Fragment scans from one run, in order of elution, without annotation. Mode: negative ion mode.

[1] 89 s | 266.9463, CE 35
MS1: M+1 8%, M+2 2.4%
98.9553=5%
109.9333=22%
121.9989=100%
123.0068=4%
125.9282=20%
133.9445=11%
152.9390=3%
165.0046=78%
166.0123=6%
248.9346=8%

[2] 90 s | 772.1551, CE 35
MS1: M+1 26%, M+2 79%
124.0145=3%
126.0554=5%
167.0202=47%
168.0237=2%
249.9346=4%
291.9450=5%
306.9563=3%
318.9563=5%
320.9719=7%
332.9717=6%
334.9876=2%
343.9874=7%
346.9873=7%
361.9979=4%
363.0165=3%
364.0135=10%
378.0290=3%
380.0084=6%
390.0291=6%
402.0297=3%
423.0510=8%
459.0867=3%
473.0668=2%
516.1451=7%
534.1562=3%
542.1245=5%
559.1337=2%
560.1345=43%
603.1248=6%
604.1249=100%

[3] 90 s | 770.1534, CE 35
124.0145=4%
126.0553=5%
145.0133=2%
167.0202=52%
247.9326=5%
289.9431=5%
304.9546=2%
316.9542=5%
318.9699=7%
330.9698=7%
332.9851=3%
341.9858=7%
344.9851=7%
359.9958=6%
361.0146=4%
362.0117=11%
376.0274=3%
378.0068=7%
388.0272=7%
392.0227=2%
400.0267=2%
421.0493=7%
457.0855=4%
471.0644=3%
514.1432=9%
532.1532=2%
540.1226=5%
557.1332=2%
558.1328=44%
601.1238=5%
602.1232=100%
603.1251=3%

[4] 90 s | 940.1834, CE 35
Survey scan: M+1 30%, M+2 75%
124.0146=3%
167.0203=100%
168.0236=4%
335.0483=6%
516.1447=3%
560.1349=16%
603.1249=7%
604.1251=74%

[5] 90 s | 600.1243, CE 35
101.0957=29%
104.0868=33%
124.0188=31%
126.0553=43%
131.1555=30%
141.8275=27%
150.0120=27%
214.1208=28%
245.9316=36%
287.9418=44%
314.9538=44%
316.9684=50%
376.0054=30%
382.1856=35%
395.8122=32%
419.7051=31%
426.5029=30%
429.6538=28%
523.6108=39%
556.1312=46%
589.8628=33%
600.1203=100%

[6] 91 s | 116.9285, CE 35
73.0290=3%
99.9252=100%
116.9279=55%

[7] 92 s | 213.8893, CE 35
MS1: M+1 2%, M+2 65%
125.8725=100%

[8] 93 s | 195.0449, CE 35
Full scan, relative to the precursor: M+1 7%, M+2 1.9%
41.0028=5%
42.0091=9%
44.0248=6%
45.0310=6%
59.0467=8%
60.0530=28%
61.0260=3%
61.0593=23%
67.0185=3%
68.0248=6%
69.0311=5%
70.0373=2%
87.0083=4%
87.0416=21%
88.0146=46%
88.0478=56%
89.0208=100%
89.0541=28%
90.0271=17%
111.0082=2%
112.0145=39%
113.0207=93%
114.0270=66%
132.0376=5%
160.8414=9%
195.0440=4%

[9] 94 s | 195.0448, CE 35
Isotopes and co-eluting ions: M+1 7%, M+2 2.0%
42.0091=9%
43.0125=5%
44.0248=6%
45.0311=4%
59.0468=5%
60.0502=4%
60.0529=20%
61.0260=5%
61.0563=24%
61.0592=21%
62.0626=17%
69.0311=4%
70.0345=4%
87.0415=11%
88.0124=4%
88.0145=31%
88.0449=18%
88.0479=31%
89.0179=33%
89.0208=71%
89.0512=58%
89.0543=13%
90.0241=70%
90.0273=11%
90.0575=22%
91.0305=15%
112.0145=11%
113.0177=39%
113.0210=11%
113.9552=5%
114.0240=100%
114.9509=10%
115.0303=74%
133.0408=6%
160.8414=37%
168.9616=6%

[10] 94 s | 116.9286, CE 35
73.0290=4%
99.9252=100%
116.9279=57%

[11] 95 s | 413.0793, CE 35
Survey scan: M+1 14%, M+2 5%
87.0415=3%
88.0145=7%
88.0478=9%
89.0208=14%
89.0541=4%
90.0271=3%
112.0144=18%
113.0207=46%
114.0269=36%
132.0375=3%
177.0334=2%
195.0438=100%
196.0476=3%

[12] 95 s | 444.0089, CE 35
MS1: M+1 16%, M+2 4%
89.9404=4%
127.9196=7%
131.9809=6%
133.9967=44%
143.9476=7%
148.0427=2%
148.9841=3%
149.9915=10%
159.9758=100%
160.0424=9%
160.9837=18%
165.9864=3%
168.0021=2%
176.0373=18%
177.9865=3%
178.0529=75%
179.0562=2%
187.9706=11%
193.9812=4%
194.0479=7%
203.0258=4%
203.9654=30%
204.0321=6%
204.9732=23%
206.0145=5%
220.0272=3%
221.0364=2%
221.9761=6%
222.0426=15%
232.9685=2%
265.9659=3%
266.0321=33%
292.0115=14%
310.0222=3%

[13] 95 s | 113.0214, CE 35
44.9977=27%
68.9953=100%

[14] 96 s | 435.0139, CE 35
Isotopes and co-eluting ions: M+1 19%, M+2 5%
87.0415=2%
88.0145=4%
88.0478=6%
89.0208=20%
89.0540=3%
112.0145=14%
113.0207=40%
114.0269=33%
129.9716=2%
132.0374=3%
142.9791=3%
155.9508=8%
156.9586=4%
168.9583=24%
168.9916=8%
169.0249=10%
169.9646=9%
170.0028=5%
184.9865=6%
185.0197=6%
187.0355=3%
195.0439=100%
196.9863=10%
197.0197=9%
200.9483=2%
212.9812=16%
213.0144=20%
223.0131=3%
229.0427=5%
241.0094=31%
256.9709=31%
257.0376=4%
257.9829=2%
284.9990=8%
301.0275=3%
328.9889=21%

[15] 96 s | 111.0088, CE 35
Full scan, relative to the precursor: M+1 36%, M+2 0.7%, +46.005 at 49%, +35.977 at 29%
41.0028=100%
41.9982=14%
42.0249=6%
43.0186=14%
44.0720=6%
64.0541=6%
67.0185=75%
111.0082=66%

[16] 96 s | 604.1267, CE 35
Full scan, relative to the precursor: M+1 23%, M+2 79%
126.0557=30%
153.1862=16%
195.0441=17%
249.9350=33%
291.9456=52%
318.9554=23%
320.9724=24%
332.9739=15%
334.9883=18%
343.9874=45%
361.9991=21%
380.0100=20%
424.9076=17%
520.8080=18%
560.1353=35%
604.1243=100%

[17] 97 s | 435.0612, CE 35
88.0145=6%
88.0478=7%
89.0208=22%
89.0540=3%
112.0144=17%
113.0207=40%
114.0269=37%
129.9715=4%
132.0375=4%
142.9790=7%
155.9508=14%
156.9585=7%
168.9583=37%
168.9915=12%
169.0249=15%
169.9646=11%
170.0028=9%
184.9865=8%
185.0197=10%
187.0353=6%
195.0439=100%
196.0485=4%
196.9864=12%
197.0196=15%
199.9403=4%
200.9482=6%
212.9812=26%
213.0144=31%
223.0131=3%
229.0426=6%
239.0081=3%
241.0094=38%
256.9709=35%
257.0379=4%
284.9990=10%
328.9887=22%

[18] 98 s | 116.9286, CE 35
73.0290=4%
99.9252=100%
116.9279=58%

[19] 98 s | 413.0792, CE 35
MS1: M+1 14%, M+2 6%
87.0416=2%
88.0145=6%
88.0478=7%
89.0208=12%
89.0541=3%
90.0270=2%
112.0144=15%
113.0207=38%
114.0269=32%
132.0375=3%
177.0333=2%
195.0439=100%
196.0480=3%

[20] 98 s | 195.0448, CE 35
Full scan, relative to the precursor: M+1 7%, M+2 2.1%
41.0028=4%
42.0091=11%
44.0247=6%
45.0310=5%
59.0467=8%
60.0529=27%
61.0260=3%
61.0592=22%
67.0185=3%
68.0247=6%
69.0310=5%
87.0083=3%
87.0415=19%
88.0145=49%
88.0478=60%
89.0208=100%
89.0541=29%
90.0270=17%
111.0081=3%
112.0144=39%
113.0207=91%
114.0269=67%
132.0375=5%
195.0440=4%

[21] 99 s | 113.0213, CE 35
68.9953=100%

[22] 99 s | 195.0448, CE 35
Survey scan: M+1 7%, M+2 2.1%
42.0092=4%
44.9978=3%
60.0501=2%
60.0530=7%
61.0563=5%
61.0592=7%
62.0626=5%
87.0416=4%
88.0145=10%
88.0448=6%
88.0478=8%
89.0179=7%
89.0208=20%
89.0512=12%
89.0542=4%
90.0242=15%
90.0575=6%
112.0148=2%
112.9557=3%
113.0178=11%
114.0241=26%
115.0303=18%
116.9279=3%
128.0346=100%
160.8419=5%

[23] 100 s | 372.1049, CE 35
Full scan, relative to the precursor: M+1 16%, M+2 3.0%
128.0346=100%

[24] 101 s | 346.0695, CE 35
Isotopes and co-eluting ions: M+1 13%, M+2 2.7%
60.0531=4%
61.0593=4%
87.0414=7%
88.0145=17%
88.0478=21%
89.0208=52%
89.0540=8%
90.0272=4%
111.0082=3%
112.0144=29%
113.0207=85%
114.0269=73%
128.0072=2%
128.0346=22%
131.0315=4%
132.0374=5%
133.0435=2%
151.8866=5%
168.0146=2%
176.0272=2%
195.0439=100%
217.0254=3%
217.9304=12%
218.9380=5%
279.9569=2%
306.2950=2%

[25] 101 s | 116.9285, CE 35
73.0290=4%
99.9252=100%
116.9279=59%

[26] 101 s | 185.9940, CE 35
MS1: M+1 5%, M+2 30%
128.0346=100%
178.2956=6%

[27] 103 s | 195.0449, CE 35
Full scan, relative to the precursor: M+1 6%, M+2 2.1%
41.0028=3%
42.0091=10%
44.0247=7%
45.0310=7%
59.0467=8%
60.0530=25%
61.0259=2%
61.0592=24%
67.0185=3%
68.0248=5%
69.0310=4%
87.0082=3%
87.0416=21%
88.0145=49%
88.0478=58%
89.0208=100%
89.0541=28%
90.0270=16%
111.0081=3%
112.0144=39%
113.0207=89%
114.0269=65%
132.0376=4%
133.0436=2%
160.8414=26%
195.0440=3%

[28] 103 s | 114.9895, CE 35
68.9953=100%
69.9988=3%
71.0135=4%
97.9307=8%

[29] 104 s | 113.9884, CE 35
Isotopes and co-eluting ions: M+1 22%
68.9953=100%
69.9986=88%

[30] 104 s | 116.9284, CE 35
73.0290=4%
99.9252=100%
116.9279=59%

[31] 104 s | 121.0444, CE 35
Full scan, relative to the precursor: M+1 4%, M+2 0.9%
77.0541=100%
102.0270=4%
121.0438=9%

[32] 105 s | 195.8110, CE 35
41.0029=3%
42.0091=8%
44.0247=7%
45.0310=5%
59.0467=7%
60.0529=23%
61.0592=23%
67.0186=2%
68.0247=4%
69.0310=4%
87.0083=3%
87.0415=16%
88.0145=40%
88.0478=45%
89.0208=80%
89.0515=4%
89.0541=22%
90.0241=5%
90.0271=13%
112.0144=28%
113.0207=75%
113.9548=2%
114.0269=43%
115.0302=7%
128.0346=6%
132.0376=3%
160.8413=100%
195.8101=13%

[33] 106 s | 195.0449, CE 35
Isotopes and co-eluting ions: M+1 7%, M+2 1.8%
41.0028=5%
42.0091=8%
44.0248=7%
45.0310=5%
59.0467=7%
60.0529=25%
61.0260=3%
61.0592=21%
67.0185=3%
68.0247=5%
69.0310=4%
70.0375=2%
87.0083=3%
87.0415=20%
88.0145=43%
88.0478=49%
89.0208=100%
89.0541=22%
90.0271=15%
96.9596=7%
112.0144=34%
113.0207=81%
114.0269=56%
131.0311=2%
132.0375=4%
160.8413=46%
195.0434=3%

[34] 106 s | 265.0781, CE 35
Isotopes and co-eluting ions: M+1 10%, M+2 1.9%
77.0541=68%
102.0270=6%
121.0438=100%

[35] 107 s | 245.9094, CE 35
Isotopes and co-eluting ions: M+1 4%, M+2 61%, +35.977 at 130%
125.8725=100%

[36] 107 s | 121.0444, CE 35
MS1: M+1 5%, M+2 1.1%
77.0541=34%
78.0575=100%
94.0293=2%
103.0304=4%

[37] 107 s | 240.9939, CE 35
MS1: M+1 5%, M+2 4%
77.0541=25%
96.9595=100%
121.0438=29%

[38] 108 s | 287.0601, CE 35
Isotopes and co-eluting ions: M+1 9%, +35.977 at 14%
77.0541=50%
102.0270=5%
121.0438=100%
127.8695=3%
129.8666=9%
143.0256=3%

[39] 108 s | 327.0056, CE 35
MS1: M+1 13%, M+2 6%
96.9405=4%
99.9254=3%
99.9625=3%
102.0270=3%
114.9510=11%
115.9572=28%
121.0439=4%
151.0220=3%
153.9703=3%
154.9435=4%
157.9979=20%
171.9802=3%
177.0011=26%
181.9645=4%
201.9875=100%
210.9663=6%
212.9787=7%
238.9611=19%
240.9737=30%
281.0424=3%
327.0040=15%

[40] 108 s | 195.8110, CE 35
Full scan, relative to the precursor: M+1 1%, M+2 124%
41.0029=4%
41.0361=3%
42.0091=12%
43.0185=3%
44.0247=7%
45.0310=7%
58.9776=2%
59.0467=12%
60.0197=2%
60.0529=35%
61.0260=3%
61.0592=25%
67.0185=3%
68.0250=5%
69.0311=5%
87.0083=3%
87.0415=20%
88.0145=50%
88.0478=58%
89.0208=100%
89.0515=4%
89.0541=23%
90.0242=6%
90.0271=16%
96.8824=2%
112.0144=38%
113.0207=86%
114.0269=58%
115.0304=6%
132.0376=5%
158.8460=4%
160.8413=99%
195.8101=14%

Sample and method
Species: Homo sapiens
MS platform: Thermo Orbitrap Fusion Lumos Tribrid
Material: bone marrow serum
Method: reversed-phase negative
Treatment: CD19 CAR T cell therapy
Clinical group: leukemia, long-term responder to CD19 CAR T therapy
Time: day 28 after CAR T infusion
This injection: sample source: Bone marrow serum
Project: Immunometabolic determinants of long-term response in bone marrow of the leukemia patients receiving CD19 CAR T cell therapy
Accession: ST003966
